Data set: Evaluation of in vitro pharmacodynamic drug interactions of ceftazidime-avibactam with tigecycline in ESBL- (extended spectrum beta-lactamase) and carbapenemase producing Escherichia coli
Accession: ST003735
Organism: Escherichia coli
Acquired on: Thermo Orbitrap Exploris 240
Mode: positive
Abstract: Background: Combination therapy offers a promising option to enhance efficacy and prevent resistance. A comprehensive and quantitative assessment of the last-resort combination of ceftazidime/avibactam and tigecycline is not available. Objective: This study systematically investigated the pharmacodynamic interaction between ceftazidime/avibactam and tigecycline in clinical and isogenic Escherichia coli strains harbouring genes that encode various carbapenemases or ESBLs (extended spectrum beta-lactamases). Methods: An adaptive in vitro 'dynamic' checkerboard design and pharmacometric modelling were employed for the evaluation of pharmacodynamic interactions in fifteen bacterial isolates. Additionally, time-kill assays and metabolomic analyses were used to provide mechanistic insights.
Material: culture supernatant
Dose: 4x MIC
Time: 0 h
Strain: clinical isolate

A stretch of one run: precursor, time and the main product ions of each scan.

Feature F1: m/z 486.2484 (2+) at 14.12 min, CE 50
• {129.1027, 45}
• {139.4696, 13}
• {173.0561, 37}
• {175.1193, 16}
• {228.4172, 100}
• {359.1630, 16}
• {631.3412, 19}
• {693.0780, 16}

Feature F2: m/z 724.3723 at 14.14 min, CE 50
• {81.0598, 22}
• {86.0603, 23}
• {93.9314, 19}
• {127.0874, 24}
• {155.0810, 20}
• {169.1074, 28}
• {244.1290, 22}
• {328.2282, 25}
• {707.3506, 34}
• {724.3654, 100}

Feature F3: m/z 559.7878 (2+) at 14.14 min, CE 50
• {120.0806, 10}
• {134.4827, 11}
• {146.2789, 9}
• {166.3152, 10}
• {169.1086, 19}
• {176.9916, 10}
• {186.5657, 10}
• {228.4171, 100}
• {559.7870, 38}

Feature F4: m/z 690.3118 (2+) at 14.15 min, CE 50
• {159.6902, 10}
• {161.8716, 13}
• {226.9714, 11}
• {228.4006, 89}
• {228.4330, 100}
• {349.9554, 12}
• {389.3430, 13}
• {643.8171, 11}

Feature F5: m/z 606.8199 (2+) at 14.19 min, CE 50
• {129.1018, 50}
• {143.0812, 45}
• {157.6255, 28}
• {171.0773, 52}
• {228.4127, 100}
• {663.4547, 31}
• {797.4280, 59}

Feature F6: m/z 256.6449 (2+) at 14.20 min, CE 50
• {70.0652, 20}
• {83.0605, 13}
• {84.0806, 100}
• {86.0962, 15}
• {98.0597, 38}
• {98.0966, 72}
• {98.1037, 13}
• {110.0711, 94}
• {112.0761, 13}
• {129.1020, 19}
• {178.1342, 13}
• {211.1447, 16}
• {228.4078, 47}
• {228.4392, 14}

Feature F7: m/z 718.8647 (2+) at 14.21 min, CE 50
• {171.0768, 21}
• {187.1079, 21}
• {197.1042, 5}
• {228.4120, 13}
• {357.1786, 14}
• {625.3011, 18}
• {625.8058, 6}
• {633.8201, 8}
• {718.8653, 100}
• {811.4108, 7}
• {893.4092, 8}
• {1035.5299, 10}
• {1063.5222, 11}
• {1249.6049, 9}

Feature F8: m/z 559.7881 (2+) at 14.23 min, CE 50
• {228.4011, 98}
• {228.4333, 100}
• {275.6535, 10}
• {284.0070, 9}
• {435.4430, 10}
• {559.7852, 13}
• {900.6900, 12}

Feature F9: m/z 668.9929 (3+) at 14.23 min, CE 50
• {164.5897, 17}
• {171.0762, 38}
• {187.1073, 31}
• {205.3425, 16}
• {228.3701, 32}
• {228.4250, 96}
• {647.6611, 100}
• {647.9902, 95}
• {648.3304, 51}

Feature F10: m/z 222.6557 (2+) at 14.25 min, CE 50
• {60.0554, 29}
• {70.0650, 100}
• {71.0489, 7}
• {80.0495, 6}
• {82.0650, 14}
• {86.0964, 11}
• {92.0496, 6}
• {116.0712, 8}
• {150.0906, 12}
• {162.0914, 8}
• {175.1187, 11}
• {197.8649, 6}
• {206.0805, 10}
• {228.4230, 53}

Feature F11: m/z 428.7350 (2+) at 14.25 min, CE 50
• {101.0714, 37}
• {129.1021, 67}
• {175.1187, 58}
• {228.4040, 100}
• {228.4524, 35}
• {291.5107, 30}
• {331.2094, 51}
• {364.7062, 69}
• {407.0800, 33}
• {584.7661, 27}
• {622.0132, 27}
• {623.3787, 29}
• {631.3525, 41}

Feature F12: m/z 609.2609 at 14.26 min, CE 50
• {70.0651, 27}
• {74.4120, 14}
• {84.0808, 47}
• {86.0604, 15}
• {89.7934, 12}
• {113.4719, 14}
• {179.2823, 13}
• {228.4178, 100}

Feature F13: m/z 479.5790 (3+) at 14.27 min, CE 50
• {202.5911, 20}
• {228.4169, 100}
• {540.7571, 17}
• {633.8036, 28}

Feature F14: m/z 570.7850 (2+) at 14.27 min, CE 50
• {127.0866, 11}
• {129.1023, 49}
• {143.0822, 12}
• {228.4170, 100}
• {419.0417, 12}
• {536.8057, 11}
• {539.5526, 11}
• {580.2082, 10}
• {597.3304, 15}
• {769.3883, 11}

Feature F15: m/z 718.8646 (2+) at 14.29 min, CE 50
• {171.0768, 16}
• {187.1076, 30}
• {197.1042, 6}
• {228.4172, 32}
• {357.1788, 11}
• {625.2981, 17}
• {633.8135, 8}
• {683.3458, 12}
• {683.8455, 5}
• {718.8644, 100}
• {1011.5171, 5}
• {1035.5404, 6}
• {1063.5338, 11}
• {1249.5828, 6}

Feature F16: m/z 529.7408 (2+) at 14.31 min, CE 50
• {129.1024, 14}
• {203.1027, 17}
• {228.4170, 100}
• {256.9562, 10}
• {408.3317, 11}
• {597.1284, 10}

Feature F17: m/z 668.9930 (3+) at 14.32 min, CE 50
• {152.0825, 11}
• {155.0809, 10}
• {171.0769, 22}
• {187.1089, 23}
• {223.6758, 10}
• {228.4229, 19}
• {271.5527, 9}
• {647.6635, 100}
• {647.9981, 73}
• {648.3267, 24}
• {668.9895, 18}
• {870.4425, 12}
• {963.6449, 10}
• {1479.6393, 11}

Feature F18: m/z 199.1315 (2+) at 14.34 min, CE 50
• {56.0496, 10}
• {56.1628, 4}
• {70.0288, 38}
• {70.0652, 6}
• {84.0443, 23}
• {84.0807, 100}
• {86.0963, 19}
• {110.0713, 49}
• {116.0342, 46}
• {156.0767, 44}
• {177.1437, 4}
• {228.4167, 38}
• {261.4494, 4}
• {298.4133, 4}

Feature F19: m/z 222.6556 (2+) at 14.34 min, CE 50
• {56.0449, 21}
• {60.0556, 37}
• {70.0649, 91}
• {82.0649, 35}
• {94.6281, 18}
• {128.4514, 23}
• {155.9866, 20}
• {206.0830, 20}
• {228.4242, 100}
• {281.1101, 18}
• {304.8773, 22}

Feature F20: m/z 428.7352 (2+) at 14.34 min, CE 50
• {115.1656, 8}
• {129.1030, 15}
• {147.9861, 6}
• {200.2104, 7}
• {228.4106, 100}
• {563.4146, 7}
• {631.3533, 14}

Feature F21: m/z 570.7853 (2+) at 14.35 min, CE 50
• {127.0868, 12}
• {129.1021, 100}
• {135.1102, 9}
• {155.0812, 11}
• {228.4181, 47}
• {244.1648, 12}
• {392.0211, 9}
• {410.7103, 8}
• {769.3823, 22}
• {975.9122, 12}
• {1015.5087, 11}
• {1016.4853, 10}

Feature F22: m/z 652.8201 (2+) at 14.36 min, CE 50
• {143.0817, 27}
• {171.0777, 22}
• {228.3982, 43}
• {228.4290, 82}
• {445.3546, 21}
• {461.0618, 22}
• {626.8127, 20}
• {635.2902, 22}
• {652.8199, 100}
• {758.3834, 23}
• {990.2719, 21}

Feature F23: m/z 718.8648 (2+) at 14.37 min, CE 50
• {171.0773, 13}
• {187.1083, 31}
• {228.4178, 81}
• {233.0888, 9}
• {262.0861, 10}
• {625.2960, 18}
• {683.3483, 14}
• {700.3517, 12}
• {718.8665, 100}

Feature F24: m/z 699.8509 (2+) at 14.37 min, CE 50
• {147.1135, 28}
• {171.0761, 28}
• {191.6628, 15}
• {228.3756, 27}
• {228.4175, 100}
• {300.1206, 17}
• {313.4544, 14}
• {388.2162, 35}
• {422.0685, 15}
• {486.5006, 17}
• {646.1058, 20}
• {866.9526, 18}
• {898.4102, 25}
• {983.4949, 48}

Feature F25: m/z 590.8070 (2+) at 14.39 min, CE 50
• {123.3069, 15}
• {129.1024, 15}
• {136.0650, 15}
• {151.2318, 14}
• {228.4138, 100}
• {228.4576, 14}
• {301.1881, 19}
• {590.8013, 22}
• {712.3376, 22}
• {852.4363, 19}
• {860.5477, 19}
• {877.0872, 17}
• {937.4478, 25}

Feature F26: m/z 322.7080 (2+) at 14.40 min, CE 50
• {70.0651, 10}
• {72.0809, 13}
• {84.0444, 9}
• {84.0807, 100}
• {86.0963, 18}
• {111.2227, 7}
• {208.9270, 6}
• {228.4102, 94}
• {228.4413, 11}
• {255.6188, 8}
• {362.6603, 7}
• {516.3132, 9}

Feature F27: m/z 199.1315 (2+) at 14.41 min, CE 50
• {56.0493, 8}
• {67.0543, 3}
• {70.0286, 23}
• {83.0603, 3}
• {84.0443, 13}
• {84.0807, 100}
• {86.0963, 13}
• {95.0603, 6}
• {110.0712, 58}
• {116.0342, 29}
• {156.0767, 44}
• {228.4124, 4}

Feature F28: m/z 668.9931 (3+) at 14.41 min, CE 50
• {152.0816, 11}
• {174.5706, 12}
• {187.1078, 33}
• {195.0761, 15}
• {228.4242, 53}
• {332.4715, 12}
• {582.9722, 14}
• {624.3155, 23}
• {647.6606, 100}
• {647.9937, 99}
• {648.3322, 53}
• {706.2587, 11}
• {793.7833, 15}
• {869.9335, 13}

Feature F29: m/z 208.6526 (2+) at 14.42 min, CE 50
• {60.0555, 8}
• {69.0698, 10}
• {70.0650, 100}
• {84.0445, 10}
• {84.0807, 93}
• {85.0649, 7}
• {86.0966, 17}
• {112.0870, 18}
• {129.1022, 9}
• {130.0866, 11}
• {157.1087, 10}
• {181.0979, 7}
• {228.4109, 35}
• {242.1987, 10}

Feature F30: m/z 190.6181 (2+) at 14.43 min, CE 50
• {56.0496, 6}
• {84.0807, 100}
• {85.0840, 9}
• {86.0965, 8}
• {95.0602, 4}
• {110.0712, 51}
• {111.0747, 4}
• {156.0767, 39}
• {157.0809, 4}
• {228.4263, 6}

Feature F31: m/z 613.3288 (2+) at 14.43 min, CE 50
• {129.1019, 24}
• {155.0816, 15}
• {167.0930, 30}
• {195.0874, 28}
• {197.8503, 12}
• {221.1044, 17}
• {228.4110, 100}
• {239.1143, 84}
• {251.1494, 22}
• {270.4435, 13}
• {352.1978, 30}
• {512.8990, 15}
• {613.3356, 19}
• {885.3055, 14}

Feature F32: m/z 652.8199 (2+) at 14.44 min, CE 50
• {165.0530, 11}
• {171.1874, 12}
• {187.0708, 16}
• {203.3934, 12}
• {228.4232, 100}
• {234.6897, 13}
• {266.2285, 10}
• {281.2237, 11}
• {306.1971, 11}
• {334.7245, 13}
• {400.7330, 13}
• {511.7987, 12}
• {652.8180, 56}
• {758.3708, 17}

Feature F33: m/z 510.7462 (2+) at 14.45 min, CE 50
• {115.0861, 11}
• {121.3653, 11}
• {228.4079, 100}
• {228.4392, 21}
• {790.1568, 11}

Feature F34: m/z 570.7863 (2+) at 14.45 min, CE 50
• {129.1023, 21}
• {147.3136, 6}
• {150.4315, 6}
• {228.4172, 100}
• {244.0911, 6}
• {287.3780, 7}

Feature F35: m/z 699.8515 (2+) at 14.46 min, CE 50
• {171.0769, 36}
• {184.0914, 12}
• {228.3946, 26}
• {228.4253, 100}
• {388.2201, 24}
• {535.9871, 13}
• {594.4391, 13}
• {898.3979, 16}
• {983.4898, 39}
• {1075.6215, 12}

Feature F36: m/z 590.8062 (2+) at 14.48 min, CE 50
• {127.0870, 39}
• {129.1026, 32}
• {149.8044, 28}
• {155.0819, 26}
• {156.7133, 26}
• {228.4199, 50}
• {244.1647, 33}
• {301.1840, 37}
• {590.8069, 100}
• {712.3330, 38}
• {828.1913, 29}
• {852.4244, 44}
• {909.4583, 45}
• {937.4420, 53}

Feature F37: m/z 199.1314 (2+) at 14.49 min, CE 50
• {56.0494, 6}
• {67.0541, 4}
• {70.0286, 4}
• {84.0807, 100}
• {86.0963, 9}
• {95.0602, 4}
• {110.0712, 50}
• {116.0340, 8}
• {156.0766, 45}
• {228.4176, 5}
• {269.1601, 5}

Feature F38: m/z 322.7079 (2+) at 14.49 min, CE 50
• {70.0650, 9}
• {72.0808, 10}
• {84.0806, 100}
• {86.0964, 22}
• {129.1026, 8}
• {158.0924, 4}
• {175.1187, 10}
• {183.1132, 3}
• {201.1228, 4}
• {228.3979, 4}
• {228.4281, 15}
• {271.1767, 4}
• {387.2718, 5}
• {516.3158, 11}

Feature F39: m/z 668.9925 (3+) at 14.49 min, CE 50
• {171.0776, 14}
• {187.1080, 23}
• {228.4016, 59}
• {228.4340, 55}
• {260.4963, 15}
• {324.9680, 13}
• {348.0307, 14}
• {623.9838, 21}
• {647.6620, 87}
• {647.9941, 100}
• {648.6623, 16}
• {668.9944, 23}
• {1061.9916, 15}
• {1222.7627, 18}

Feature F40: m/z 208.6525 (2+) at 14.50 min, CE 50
• {60.0555, 9}
• {67.0541, 6}
• {69.0696, 8}
• {70.0650, 97}
• {84.0806, 100}
• {85.0647, 7}
• {86.0962, 17}
• {112.0869, 19}
• {129.1017, 10}
• {130.0860, 12}
• {157.1079, 12}
• {183.1490, 9}
• {225.1709, 8}
• {242.1974, 8}

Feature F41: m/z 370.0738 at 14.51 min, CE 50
• {62.0858, 48}
• {84.0443, 100}
• {98.9260, 46}
• {100.1297, 46}

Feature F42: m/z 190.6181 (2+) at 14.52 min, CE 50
• {56.0494, 7}
• {84.0807, 100}
• {85.0842, 3}
• {86.0964, 8}
• {95.0606, 4}
• {110.0712, 53}
• {156.0769, 39}

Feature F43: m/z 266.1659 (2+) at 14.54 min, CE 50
• {60.0555, 9}
• {69.0698, 7}
• {70.0649, 43}
• {84.0806, 100}
• {86.0966, 10}
• {110.0713, 25}
• {112.0871, 16}
• {114.9039, 6}
• {129.1021, 16}
• {130.0862, 12}
• {157.1079, 8}
• {228.4041, 22}
• {228.4365, 14}
• {242.1972, 6}

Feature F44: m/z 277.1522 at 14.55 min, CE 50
• {56.0494, 4}
• {84.0807, 100}
• {85.0840, 70}
• {129.1022, 4}
• {130.1060, 4}
• {260.1316, 4}

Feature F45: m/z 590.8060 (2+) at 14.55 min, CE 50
• {127.0870, 14}
• {129.1018, 12}
• {166.6539, 8}
• {218.9931, 9}
• {228.4172, 100}
• {244.1653, 10}
• {283.0754, 10}
• {358.1930, 8}
• {555.1151, 8}
• {712.3353, 10}
• {852.4263, 10}

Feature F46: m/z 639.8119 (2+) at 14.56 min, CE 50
• {171.0772, 10}
• {173.4307, 9}
• {228.4171, 100}
• {300.1151, 9}
• {582.2958, 19}
• {639.8147, 33}
• {908.9197, 10}
• {950.4682, 16}
• {1145.2646, 10}
• {1198.4905, 12}

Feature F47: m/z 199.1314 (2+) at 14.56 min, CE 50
• {56.0494, 7}
• {67.0541, 4}
• {70.0289, 4}
• {70.0651, 4}
• {83.0605, 4}
• {84.0444, 3}
• {84.0806, 100}
• {86.0964, 13}
• {95.0603, 4}
• {110.0712, 47}
• {116.0343, 8}
• {156.0765, 45}
• {228.4227, 14}
• {269.1586, 3}

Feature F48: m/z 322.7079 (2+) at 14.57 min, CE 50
• {70.0652, 15}
• {72.0808, 11}
• {84.0807, 100}
• {86.0964, 17}
• {93.2545, 8}
• {107.1633, 8}
• {129.1029, 8}
• {178.9149, 7}
• {228.4228, 22}
• {252.6982, 7}
• {270.5758, 7}
• {298.4254, 8}
• {516.3113, 10}

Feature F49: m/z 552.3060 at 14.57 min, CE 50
• {69.0998, 85}
• {77.9209, 99}
• {84.0804, 100}
• {244.9229, 86}
• {412.0534, 87}
• {474.7874, 76}

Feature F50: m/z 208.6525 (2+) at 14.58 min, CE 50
• {60.0556, 10}
• {69.0700, 7}
• {70.0650, 100}
• {84.0806, 96}
• {85.0648, 7}
• {86.0964, 17}
• {112.0865, 18}
• {129.1026, 7}
• {130.0862, 15}
• {157.1088, 14}
• {183.1495, 8}
• {225.1716, 8}
• {228.4105, 9}
• {242.1975, 7}

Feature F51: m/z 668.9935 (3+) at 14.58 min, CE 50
• {171.0772, 29}
• {187.1087, 33}
• {193.9174, 31}
• {228.4035, 100}
• {228.4350, 57}
• {323.8879, 30}
• {373.8113, 32}
• {605.3701, 30}
• {647.6617, 70}
• {647.9960, 54}
• {648.3349, 47}
• {781.9075, 31}
• {1943.0017, 29}

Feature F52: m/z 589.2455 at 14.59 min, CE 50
• {70.0652, 76}
• {84.0804, 100}
• {120.9335, 62}
• {169.1261, 47}
• {179.1605, 58}
• {407.0244, 61}
• {448.9664, 54}
• {490.8289, 67}

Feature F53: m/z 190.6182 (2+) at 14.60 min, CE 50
• {56.0494, 8}
• {74.1892, 5}
• {84.0807, 100}
• {86.0965, 10}
• {86.6888, 5}
• {110.0713, 49}
• {110.8929, 4}
• {156.0771, 39}
• {167.2983, 5}
• {228.3962, 7}
• {228.4230, 19}
• {245.7248, 5}

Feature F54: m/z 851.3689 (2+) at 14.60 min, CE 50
• {171.0772, 35}
• {228.3941, 27}
• {228.4248, 100}
• {582.8176, 13}
• {798.2029, 16}
• {860.4179, 17}
• {996.1005, 13}
• {1274.5424, 24}

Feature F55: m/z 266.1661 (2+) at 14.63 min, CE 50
• {60.0556, 10}
• {69.0699, 11}
• {70.0650, 58}
• {84.0807, 100}
• {86.0965, 11}
• {110.0714, 18}
• {112.0874, 11}
• {129.1024, 19}
• {130.0864, 13}
• {157.1085, 10}
• {225.1711, 14}
• {228.4034, 38}
• {228.4361, 21}
• {242.1984, 10}

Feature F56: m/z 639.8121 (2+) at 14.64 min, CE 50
• {143.0811, 17}
• {153.5423, 13}
• {171.0760, 21}
• {175.1179, 17}
• {228.4081, 84}
• {246.4137, 15}
• {356.1982, 14}
• {582.3017, 55}
• {631.3148, 18}
• {639.8135, 100}
• {683.3507, 22}
• {950.4714, 35}
• {1008.7980, 15}

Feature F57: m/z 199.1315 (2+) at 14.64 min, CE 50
• {56.0496, 7}
• {69.0698, 9}
• {70.0651, 11}
• {72.0807, 8}
• {82.0648, 10}
• {84.0806, 100}
• {86.0965, 23}
• {89.4364, 6}
• {110.0714, 39}
• {116.0342, 8}
• {135.0906, 7}
• {156.0769, 15}
• {228.4176, 49}
• {262.7337, 7}

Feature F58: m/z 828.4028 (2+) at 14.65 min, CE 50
• {171.0769, 47}
• {228.4065, 100}
• {228.4576, 52}
• {228.5098, 19}
• {299.8762, 19}
• {388.2205, 36}
• {635.0059, 19}
• {756.8802, 21}
• {794.1911, 19}
• {1240.5845, 24}
• {1241.5779, 21}
• {1269.5839, 21}
• {1415.4076, 18}
• {1569.0488, 18}

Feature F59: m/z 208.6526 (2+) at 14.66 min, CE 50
• {55.3555, 9}
• {60.0444, 21}
• {69.0702, 10}
• {70.0650, 100}
• {84.0444, 26}
• {84.0807, 73}
• {86.0968, 8}
• {181.0986, 13}
• {188.4551, 13}
• {228.4295, 30}
• {276.6830, 9}

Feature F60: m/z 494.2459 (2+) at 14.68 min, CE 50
• {129.1019, 74}
• {145.0611, 26}
• {159.1880, 17}
• {173.0558, 39}
• {175.1189, 19}
• {228.4173, 100}
• {331.2110, 40}
• {372.7031, 24}
• {444.6159, 16}
• {446.2361, 33}
• {631.3549, 16}
• {667.7172, 17}
• {744.4000, 26}
• {797.3582, 20}

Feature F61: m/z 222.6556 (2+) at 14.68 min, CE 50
• {57.9788, 8}
• {60.0556, 26}
• {70.0650, 100}
• {75.1058, 10}
• {77.7877, 10}
• {84.9976, 10}
• {98.3542, 9}
• {171.2893, 11}
• {173.5128, 9}
• {175.1185, 14}
• {192.6704, 10}
• {228.4152, 33}

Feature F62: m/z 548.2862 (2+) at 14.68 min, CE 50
• {127.0860, 6}
• {228.3934, 20}
• {228.4254, 100}
• {260.5685, 7}
• {291.0766, 6}
• {320.1686, 12}
• {800.6042, 6}
• {830.3008, 7}

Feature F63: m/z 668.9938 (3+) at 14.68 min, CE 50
• {171.0750, 17}
• {228.4170, 100}
• {333.5955, 14}
• {538.4169, 14}
• {541.4476, 16}
• {647.6633, 33}
• {647.9913, 35}
• {736.9589, 15}
• {880.5262, 14}

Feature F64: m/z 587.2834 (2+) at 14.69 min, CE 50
• {163.5882, 22}
• {208.1121, 29}
• {228.4156, 100}
• {272.4416, 26}
• {303.1779, 30}
• {526.3090, 27}

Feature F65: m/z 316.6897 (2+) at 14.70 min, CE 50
• {69.3032, 7}
• {70.0651, 21}
• {72.0808, 10}
• {74.0599, 19}
• {84.0806, 100}
• {86.0964, 16}
• {129.1022, 13}
• {130.0862, 13}
• {138.0677, 8}
• {228.3866, 9}
• {228.4374, 13}
• {241.1285, 22}
• {258.1534, 11}
• {370.2564, 8}

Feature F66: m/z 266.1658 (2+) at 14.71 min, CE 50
• {69.0698, 10}
• {70.0651, 52}
• {84.0807, 100}
• {86.0965, 10}
• {110.0706, 15}
• {112.0864, 19}
• {129.1021, 15}
• {130.0862, 10}
• {157.1081, 8}
• {174.1353, 8}
• {225.1707, 10}
• {228.4245, 51}
• {242.1970, 8}
• {249.1349, 6}

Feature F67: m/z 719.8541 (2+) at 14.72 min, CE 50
• {171.0765, 26}
• {175.1196, 12}
• {228.4094, 20}
• {428.9798, 9}
• {445.1624, 10}
• {634.8026, 29}
• {635.2955, 10}
• {719.8563, 100}

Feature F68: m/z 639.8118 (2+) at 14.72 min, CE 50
• {163.4951, 8}
• {182.0905, 8}
• {228.4175, 100}
• {228.4429, 8}
• {328.9228, 9}
• {582.3002, 21}
• {639.8122, 24}

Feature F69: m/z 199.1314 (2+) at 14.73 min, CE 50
• {51.0393, 10}
• {58.7340, 11}
• {64.7670, 10}
• {70.0288, 14}
• {72.0808, 19}
• {76.9168, 10}
• {84.0446, 10}
• {84.0807, 100}
• {86.0962, 56}
• {110.0714, 42}
• {156.0773, 16}
• {165.3055, 11}
• {170.7059, 11}
• {228.4176, 87}

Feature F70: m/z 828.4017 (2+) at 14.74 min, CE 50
• {171.0767, 86}
• {218.1490, 21}
• {228.4240, 69}
• {242.1131, 28}
• {300.1181, 37}
• {388.2218, 100}
• {616.9571, 21}
• {828.4019, 44}
• {1124.5443, 34}
• {1240.5902, 80}
• {1268.5830, 31}
• {1546.7578, 20}

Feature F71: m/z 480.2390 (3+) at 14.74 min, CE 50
• {171.0756, 20}
• {228.3961, 33}
• {228.4284, 100}
• {501.2414, 17}
• {578.7909, 12}
• {845.4907, 11}
• {1134.7772, 12}

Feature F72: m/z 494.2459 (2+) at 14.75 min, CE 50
• {112.0869, 17}
• {115.0868, 15}
• {129.1026, 62}
• {143.0811, 21}
• {145.0607, 27}
• {168.5335, 15}
• {173.0557, 40}
• {228.4176, 100}
• {331.2084, 33}
• {331.3262, 14}
• {372.7044, 34}
• {446.2354, 24}
• {631.3500, 18}
• {744.3964, 24}

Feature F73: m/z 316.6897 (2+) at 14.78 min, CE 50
• {70.0649, 19}
• {74.0599, 18}
• {84.0807, 100}
• {86.0964, 16}
• {112.0871, 7}
• {129.1020, 20}
• {130.0865, 16}
• {147.1129, 11}
• {199.1083, 6}
• {223.1190, 7}
• {228.4260, 10}
• {241.1299, 25}
• {258.1560, 16}
• {486.2645, 7}

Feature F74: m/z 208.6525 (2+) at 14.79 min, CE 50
• {59.9426, 10}
• {69.0701, 11}
• {70.0650, 88}
• {74.9090, 8}
• {84.0445, 23}
• {84.0807, 100}
• {86.0961, 12}
• {95.0912, 11}
• {112.0866, 11}
• {175.1182, 12}
• {181.0968, 14}
• {228.4179, 60}
• {265.6506, 9}
• {338.6459, 9}

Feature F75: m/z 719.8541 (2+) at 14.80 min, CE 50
• {152.7899, 5}
• {171.0766, 21}
• {228.4216, 15}
• {284.4253, 5}
• {295.4571, 5}
• {541.2590, 14}
• {546.2623, 6}
• {626.2932, 17}
• {634.8034, 26}
• {635.2890, 5}
• {710.8475, 6}
• {719.8539, 100}
• {798.9690, 5}
• {984.4542, 11}

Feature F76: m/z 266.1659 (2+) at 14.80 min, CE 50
• {57.5920, 8}
• {70.0649, 42}
• {72.0806, 8}
• {84.0806, 100}
• {88.0396, 8}
• {110.0714, 36}
• {112.0871, 8}
• {129.1022, 13}
• {176.1191, 7}
• {228.4024, 41}
• {228.4348, 25}
• {231.1247, 16}
• {249.1348, 8}
• {495.9922, 8}

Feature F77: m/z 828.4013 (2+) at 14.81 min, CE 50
• {171.0769, 100}
• {194.6827, 30}
• {219.7787, 31}
• {228.4145, 89}
• {300.1192, 68}
• {388.2190, 98}
• {501.3961, 34}
• {648.7733, 34}
• {951.1954, 30}
• {1240.5948, 62}
• {1268.5981, 60}
• {1496.3184, 32}

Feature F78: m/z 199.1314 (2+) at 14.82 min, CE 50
• {69.0698, 12}
• {70.0652, 19}
• {72.0807, 12}
• {74.0962, 15}
• {84.0439, 10}
• {84.0807, 100}
• {86.0965, 58}
• {87.1186, 9}
• {93.7763, 9}
• {110.0711, 55}
• {228.4097, 66}

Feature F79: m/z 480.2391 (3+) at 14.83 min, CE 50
• {171.0765, 84}
• {228.4085, 49}
• {240.0717, 33}
• {275.9887, 32}
• {492.7309, 41}
• {501.2386, 100}
• {501.7461, 42}
• {578.2762, 62}
• {615.9291, 36}
• {634.7952, 36}
• {1297.5847, 40}

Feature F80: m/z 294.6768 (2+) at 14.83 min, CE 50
• {70.0651, 12}
• {72.5145, 8}
• {84.0806, 100}
• {86.0962, 22}
• {87.8680, 8}
• {127.7319, 9}
• {129.1022, 10}
• {130.0859, 13}
• {134.9366, 8}
• {197.1035, 25}
• {214.1309, 12}
• {228.3978, 13}
• {228.4291, 36}
• {339.1108, 9}

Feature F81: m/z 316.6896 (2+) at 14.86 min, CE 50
• {70.0287, 7}
• {70.0650, 24}
• {72.0809, 10}
• {74.0601, 16}
• {84.0806, 100}
• {86.0966, 18}
• {112.0874, 7}
• {115.0863, 7}
• {129.1023, 8}
• {130.0858, 12}
• {228.4010, 11}
• {228.4290, 9}
• {241.1299, 19}
• {258.1572, 7}

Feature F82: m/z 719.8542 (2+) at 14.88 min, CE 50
• {171.0774, 16}
• {175.1179, 6}
• {228.0963, 6}
• {228.4286, 23}
• {492.7293, 5}
• {532.7548, 5}
• {541.2562, 13}
• {541.7649, 5}
• {626.2877, 13}
• {634.8033, 24}
• {635.3053, 7}
• {710.8521, 6}
• {719.8553, 100}
• {984.4576, 11}

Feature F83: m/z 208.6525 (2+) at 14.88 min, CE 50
• {56.0496, 6}
• {60.0556, 5}
• {70.0651, 38}
• {70.0692, 5}
• {84.0446, 7}
• {84.0807, 100}
• {86.0960, 18}
• {112.0869, 7}
• {116.0704, 5}
• {174.1344, 5}
• {175.1189, 14}
• {181.0965, 7}
• {228.4122, 24}
• {288.2030, 13}

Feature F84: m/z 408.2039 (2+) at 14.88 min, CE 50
• {129.1012, 35}
• {175.6441, 41}
• {211.6164, 30}
• {228.4270, 100}
• {254.4784, 27}
• {281.7893, 31}
• {444.1823, 49}
• {572.2431, 52}

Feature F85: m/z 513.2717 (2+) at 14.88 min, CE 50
• {127.0864, 11}
• {129.1023, 48}
• {195.7662, 11}
• {200.7794, 11}
• {228.3954, 21}
• {228.4259, 100}
• {473.9547, 11}
• {659.3246, 11}
• {769.3774, 19}
• {940.1846, 13}

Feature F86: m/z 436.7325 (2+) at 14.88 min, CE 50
• {96.5520, 23}
• {117.1248, 23}
• {129.1025, 57}
• {143.0820, 28}
• {228.4066, 100}
• {228.4376, 39}
• {228.4556, 33}
• {278.5713, 27}
• {286.6816, 23}
• {336.4887, 25}
• {621.2334, 28}
• {675.3221, 23}

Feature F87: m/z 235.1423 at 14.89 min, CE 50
• {56.0493, 5}
• {84.0806, 100}
• {85.0839, 95}
• {110.0711, 4}
• {129.1021, 4}
• {130.1061, 5}

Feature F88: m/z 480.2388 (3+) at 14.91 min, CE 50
• {154.8968, 14}
• {171.0767, 16}
• {218.2439, 15}
• {228.4100, 100}
• {278.6030, 15}
• {430.2860, 15}
• {501.2431, 33}
• {549.7701, 17}
• {578.2758, 35}
• {578.7857, 17}
• {634.8043, 20}

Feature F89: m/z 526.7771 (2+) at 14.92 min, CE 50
• {110.0714, 10}
• {112.0598, 7}
• {129.7821, 8}
• {228.4051, 100}
• {228.4373, 45}
• {242.1772, 9}
• {584.2703, 10}
• {587.7794, 8}
• {1036.2319, 10}

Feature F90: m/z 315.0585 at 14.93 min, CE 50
• {59.9609, 38}
• {70.0287, 74}
• {70.0655, 45}
• {84.0444, 100}
• {84.0808, 42}
• {170.0443, 53}
• {237.1528, 35}

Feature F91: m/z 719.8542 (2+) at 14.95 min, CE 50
• {171.0761, 21}
• {172.2574, 9}
• {228.4173, 100}
• {264.2836, 10}
• {541.2589, 12}
• {634.8058, 17}
• {635.3113, 11}
• {719.8556, 59}
